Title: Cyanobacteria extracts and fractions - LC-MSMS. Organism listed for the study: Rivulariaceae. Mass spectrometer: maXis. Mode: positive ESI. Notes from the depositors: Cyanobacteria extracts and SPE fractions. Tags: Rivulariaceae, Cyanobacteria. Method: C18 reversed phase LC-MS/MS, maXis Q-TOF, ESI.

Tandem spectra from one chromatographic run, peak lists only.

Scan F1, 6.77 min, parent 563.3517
BIG PEAKS (> 50 %): m/z 563.351
SMALL PEAKS (≤ 10 %): m/z 561.682 561.345 560.806 523.235 519.664 519.326 277.088 177.093 144.055 133.061 117.065 89.030 85.070 71.054

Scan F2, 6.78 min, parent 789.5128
BIG PEAKS (> 50 %): m/z 789.512
SMALL PEAKS (≤ 10 %): m/z 787.526 787.026 786.501 257.232 199.186 177.094 168.083 144.055 141.139 133.061 99.090 89.031 85.071

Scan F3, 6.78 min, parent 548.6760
BIG PEAKS (> 50 %): m/z 548.675
SMALL PEAKS (≤ 10 %): m/z 547.004 546.672 546.406 545.402 533.250 481.257 257.234 194.919 133.061 117.062 89.032

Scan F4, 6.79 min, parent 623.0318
BIG PEAKS (> 50 %): m/z 623.032 540.003
MID-SIZE PEAKS (10–50 %): m/z 558.015 477.986 475.989 455.982 393.964 331.943
SMALL PEAKS (≤ 10 %): m/z 541.008 457.976 415.967 413.970 395.959 351.950 289.929

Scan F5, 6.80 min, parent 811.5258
BIG PEAKS (> 50 %): m/z 811.525
SMALL PEAKS (≤ 10 %): m/z 809.530 809.478 809.281 809.037 808.446 778.492 746.487 745.994 745.483 608.875 599.189 257.229 243.106 199.186 177.091 168.083 166.072 158.941 141.141 133.060

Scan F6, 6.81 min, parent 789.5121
BIG PEAKS (> 50 %): m/z 789.512
SMALL PEAKS (≤ 10 %): m/z 787.529 787.020 786.530 781.438 764.869 730.390 729.470 510.787 436.236 395.312 334.170 257.232 233.158 200.933 199.183 168.083 155.075 140.085 133.060 89.031 85.070 71.053

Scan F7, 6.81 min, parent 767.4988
BIG PEAKS (> 50 %): m/z 767.498
SMALL PEAKS (≤ 10 %): m/z 765.523 765.442 765.392 765.020 764.460 752.551 706.861 581.235 513.321 451.235 385.239 336.259 335.244 334.171 308.151 307.212 257.234 199.184 177.094 168.078 150.066 140.084 133.063 99.088 89.031 85.072

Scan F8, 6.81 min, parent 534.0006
BIG PEAKS (> 50 %): m/z 534.000
SMALL PEAKS (≤ 10 %): m/z 532.377 532.329 531.994 531.375 522.656 349.154 262.906 200.934 194.917 177.091 131.024 89.030

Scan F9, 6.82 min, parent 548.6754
BIG PEAKS (> 50 %): m/z 548.675
SMALL PEAKS (≤ 10 %): m/z 546.999 546.674 546.440 546.397 546.270 545.394 533.258 527.740 481.330 453.374 330.108 262.906 233.087 211.093 196.073 144.053 133.060

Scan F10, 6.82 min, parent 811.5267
BIG PEAKS (> 50 %): m/z 811.525
SMALL PEAKS (≤ 10 %): m/z 809.584 808.980 751.732 745.501 742.397 719.874 648.416 628.253 606.804 575.320 472.859 445.270 436.234 251.126 243.100 229.983 177.089 168.080 141.139 140.083 133.062

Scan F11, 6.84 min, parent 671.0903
BIG PEAKS (> 50 %): m/z 671.089
SMALL PEAKS (≤ 10 %): m/z 669.417 669.093 668.750 668.514 668.429 627.392 623.010 587.440 407.286 392.101 357.061 330.899 262.912 239.083 232.112 209.111 188.085 187.130 144.051 140.084 133.062 117.065

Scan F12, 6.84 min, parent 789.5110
BIG PEAKS (> 50 %): m/z 789.513
SMALL PEAKS (≤ 10 %): m/z 787.573 787.512 787.419 786.009 740.841 725.301 563.799 500.264 436.239 367.172 338.214 334.158 215.102 175.114 168.087 140.085 85.072
